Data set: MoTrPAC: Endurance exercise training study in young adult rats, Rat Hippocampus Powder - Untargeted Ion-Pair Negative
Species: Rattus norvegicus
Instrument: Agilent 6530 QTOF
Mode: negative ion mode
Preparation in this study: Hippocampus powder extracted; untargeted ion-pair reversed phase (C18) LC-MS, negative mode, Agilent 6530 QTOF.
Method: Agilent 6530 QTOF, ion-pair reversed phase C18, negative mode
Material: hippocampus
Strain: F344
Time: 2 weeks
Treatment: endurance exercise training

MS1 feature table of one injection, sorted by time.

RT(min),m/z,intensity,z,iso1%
0.13,674.938,1.1e3,-,-
0.16,614.920,1.4e3,-,-
0.26,310.202,2.0e3,-,-
0.28,59.014,3.3e3,-,-
0.29,299.006,9.5e2,-,-
0.31,602.972,9.0e2,-,-
0.33,514.954,2.1e3,-,-
0.33,732.930,9.2e2,-,-
0.34,734.898,1.1e3,-,-
0.36,658.936,9.8e2,-,-
0.36,530.913,9.1e2,-,-
0.38,816.907,9.7e2,-,-
0.39,574.955,1.2e3,-,-
0.43,700.928,8.5e2,-,-
0.44,478.984,1.1e3,-,-
0.44,628.990,9.7e2,-,-
0.46,656.950,1.2e3,-,-
0.46,634.901,9.6e2,-,-
0.48,562.987,9.7e2,-,-
0.49,680.960,1.4e3,-,-
0.51,399.321,8.9e2,-,-
0.51,640.949,8.5e2,-,-
0.53,558.961,1.4e3,-,-
0.53,710.881,9.6e2,-,-
0.53,440.972,9.3e2,-,-
0.54,518.952,1.2e3,-,-
0.56,482.983,8.9e2,-,-
0.61,698.941,1.2e3,-,-
0.61,674.944,8.9e2,-,-
0.64,576.940,1.1e3,1,44
0.66,762.957,9.8e2,-,-
0.68,680.964,9.1e2,1,52
0.73,618.917,9.1e2,-,-
0.74,476.965,1.0e3,-,-
0.76,734.898,9.8e2,-,-
0.78,614.920,9.7e2,-,-
0.81,552.891,1.1e3,-,-
0.81,618.925,9.7e2,-,-
0.81,610.905,9.7e2,-,-
0.81,704.979,9.4e2,-,-
0.81,470.884,8.7e2,-,-
0.83,662.988,1.1e3,-,-
0.83,522.970,1.0e3,-,-
0.83,658.939,8.9e2,1,52
0.83,718.893,8.7e2,-,-
0.84,494.938,1.0e3,-,-
0.84,816.910,9.8e2,-,-
0.84,576.940,9.3e2,-,-
0.84,634.944,9.2e2,-,-
0.86,540.976,1.2e3,-,-
0.88,518.952,1.1e3,-,-
0.89,416.980,1.1e3,-,-
0.93,510.938,9.9e2,-,-
0.93,634.878,8.8e2,-,-
0.98,1037.932,1.8e3,-,-
0.99,644.983,2.7e3,-,-
1.01,1108.949,2.3e3,-,-
1.03,1025.937,4.0e3,-,-
1.03,381.007,3.7e3,-,-
1.03,692.910,1.9e3,-,-
1.03,594.932,1.8e3,-,-
1.08,561.022,3.8e3,-,-
1.08,676.979,3.0e3,-,-
1.08,970.928,2.8e3,-,-
1.08,748.037,2.4e3,-,-
1.08,855.975,2.2e3,-,-
1.08,1035.964,2.1e3,-,-
1.09,954.953,4.0e3,-,-
1.09,283.047,3.5e3,-,-
1.09,397.006,3.2e3,-,-
1.09,1146.942,3.1e3,-,-
1.09,690.954,3.0e3,-,-
1.09,496.989,3.0e3,-,-
1.09,1150.918,2.0e3,-,-
1.11,942.863,3.6e3,-,-
1.11,983.938,3.5e3,-,-
1.11,1146.881,3.4e3,-,-
1.11,1131.421,3.4e3,2,133
1.11,1189.014,3.2e3,-,-
1.11,982.936,3.2e3,-,-
1.11,1163.429,3.2e3,2,189
1.11,968.940,2.8e3,-,-
1.11,1091.030,2.8e3,-,-
1.11,766.011,2.7e3,1,60
1.11,650.917,2.7e3,-,-
1.11,1089.407,2.5e3,-,-
1.11,748.897,2.3e3,-,-
1.11,1049.901,2.3e3,-,-
1.11,1057.450,2.3e3,-,-
1.11,1024.445,2.2e3,-,-
1.11,1065.446,2.2e3,-,-
1.11,897.012,2.1e3,-,-
1.11,1108.011,2.0e3,-,-
1.11,568.044,2.0e3,-,-
1.11,1099.449,2.0e3,2,112
1.11,865.068,2.0e3,-,-
1.11,1110.903,1.8e3,-,-
1.11,846.882,1.6e3,-,-
1.13,1026.874,4.0e3,-,-
1.13,1097.954,3.7e3,1,85
1.13,1090.411,3.5e3,-,-
1.13,1096.896,3.5e3,1,104
1.13,1137.903,3.4e3,-,-
1.13,1123.425,3.2e3,2,139
1.13,1114.438,3.1e3,1,109
1.13,1081.421,3.0e3,1,94
1.13,950.911,3.0e3,-,-
1.13,1073.431,3.0e3,-,-
1.13,1155.432,2.9e3,-,-
1.13,864.989,2.9e3,-,-
1.13,1122.426,2.8e3,-,-
1.13,1041.419,2.8e3,-,-
1.13,1000.911,2.8e3,-,-
1.13,1179.405,2.8e3,2,221
1.13,1130.414,2.7e3,-,-
1.13,1171.417,2.7e3,-,-
1.13,934.941,2.6e3,-,-
1.13,1038.851,2.6e3,-,-
1.13,1066.444,2.6e3,2,155
1.13,942.924,2.5e3,-,-
1.13,1107.443,2.5e3,2,160
1.13,979.023,2.4e3,-,-
1.13,928.023,2.4e3,-,-
1.13,1196.425,2.4e3,2,206
1.13,881.043,2.4e3,-,-
1.13,486.037,2.3e3,-,-
1.13,966.956,2.2e3,-,-
1.13,701.054,2.2e3,-,-
1.13,1193.930,2.0e3,-,-
1.13,1098.394,1.9e3,-,-
1.13,998.910,1.9e3,-,-
1.13,685.080,1.5e3,-,-
1.14,911.040,3.2e3,-,-
1.14,799.033,2.0e3,-,-
1.14,1165.443,1.6e3,-,-
1.21,242.081,2.3e3,-,-
1.23,316.116,2.0e3,-,-
1.24,271.004,3.2e3,-,-
1.24,778.135,3.0e3,-,-
1.24,286.979,2.7e3,-,-
1.24,278.982,2.3e3,-,-
1.26,459.141,2.0e3,-,-
1.26,537.007,1.9e3,-,-
1.26,375.153,8.5e2,-,-
1.28,394.109,1.3e3,-,-
1.28,993.307,1.1e3,-,-
1.29,466.124,2.7e3,1,32
1.29,132.925,8.6e2,-,-
1.31,601.202,3.8e3,-,-
1.31,470.132,2.2e3,-,-
1.31,863.339,1.9e3,-,-
1.31,364.093,1.7e3,-,-
1.31,664.302,1.2e3,-,-
1.31,994.409,8.5e2,-,-
1.33,1073.393,4.0e3,1,43
1.33,518.225,3.9e3,-,-
1.33,1193.616,2.5e3,1,46
1.33,407.202,2.3e3,-,-
1.33,628.178,1.9e3,-,-
1.33,476.188,1.0e3,-,-
1.33,831.259,1.0e3,-,-
1.34,276.131,2.6e3,-,-
1.34,1079.447,2.2e3,1,61
1.34,519.222,1.8e3,-,-
1.34,277.060,1.5e3,-,-
1.34,664.212,1.3e3,1,66
1.34,472.181,1.2e3,-,-
1.34,795.281,1.1e3,-,-
1.34,676.322,1.1e3,-,-
1.34,669.205,1.0e3,-,-
1.36,452.139,3.2e3,-,-
1.36,464.247,2.9e3,-,-
1.36,726.386,2.5e3,-,-
1.36,634.232,1.9e3,-,-
1.36,169.062,1.5e3,-,-
1.36,670.267,1.3e3,-,-
1.36,545.254,1.0e3,-,-
1.36,298.113,1.0e3,-,-
1.36,1057.418,9.8e2,-,-
1.38,796.284,2.4e3,-,-
1.38,1045.008,2.4e3,1,31
1.38,283.113,2.1e3,-,-
1.38,539.197,1.6e3,-,-
1.38,790.231,1.2e3,-,-
1.41,716.287,3.5e3,-,-
1.41,867.254,3.4e3,-,-
1.41,768.281,3.2e3,-,-
1.41,857.304,3.2e3,-,-
1.41,454.147,3.1e3,-,-
1.41,1040.371,2.7e3,-,-
1.41,448.094,2.6e3,-,-
1.41,1050.320,2.5e3,-,-
1.41,271.082,2.2e3,-,-
1.41,586.220,1.8e3,-,-
1.41,59.015,1.2e3,-,-
1.43,919.253,3.6e3,1,42
1.43,506.144,3.1e3,-,-
1.43,422.050,3.1e3,-,-
1.43,909.301,3.0e3,-,-
1.43,553.120,2.8e3,-,-
